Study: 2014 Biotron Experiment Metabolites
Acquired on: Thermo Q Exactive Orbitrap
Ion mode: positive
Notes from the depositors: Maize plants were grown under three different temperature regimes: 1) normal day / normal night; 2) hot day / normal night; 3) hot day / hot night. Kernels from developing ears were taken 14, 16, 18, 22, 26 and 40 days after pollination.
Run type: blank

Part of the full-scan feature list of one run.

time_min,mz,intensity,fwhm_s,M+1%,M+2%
1.14,159.9695,2.8e7,7,3,1
1.14,136.9535,1.6e7,7,1,1
1.14,141.9588,1.4e7,7,3,-
1.14,118.9430,1.2e7,7,1,1
1.14,164.9483,7.2e6,7,2,1
1.14,187.9642,2.6e6,7,-,-
1.14,216.9196,1.4e6,4,-,-
1.14,146.9377,1.0e6,7,-,-
1.14,139.9636,9.2e5,7,-,-
1.14,134.9583,8.9e5,7,-,-
1.14,200.9724,8.1e5,7,-,-
1.14,116.9478,7.5e5,7,-,-
1.14,239.9354,7.1e5,4,-,-
1.14,135.9566,5.2e5,7,-,-
1.14,126.9986,4.9e5,6,-,-
1.14,211.9406,4.4e5,4,-,-
1.14,116.9667,4.3e5,4,-,-
1.14,162.9528,4.0e5,7,-,-
1.14,264.8726,4.0e5,8,-,-
1.14,143.1545,3.6e5,2,-,-
1.14,131.9746,3.6e5,8,-,-
1.14,139.9825,3.6e5,5,-,-
1.14,99.0039,2.7e5,6,-,-
1.14,157.0500,2.3e5,7,-,-
1.14,157.9743,1.7e6,7,9,-
1.14,113.9642,1.6e6,7,3,-
1.14,177.9801,6.2e5,7,-,-
1.14,160.9698,4.8e5,7,-,-
1.14,100.9321,3.0e5,7,-,-
1.14,113.0238,2.8e5,7,-,-
1.14,122.0196,2.3e5,6,-,-
1.15,88.0240,1.0e6,1,-,-
1.15,178.9639,1.0e6,6,-,-
1.15,150.9692,9.5e5,3,-,-
1.15,79.0187,9.1e5,1,-,-
1.15,150.0144,4.2e5,5,-,-
1.15,180.1598,3.9e5,1,-,-
1.15,132.9586,3.5e5,2,-,-
1.15,141.0660,2.6e5,4,-,-
1.16,173.9852,2.7e6,1,-,-
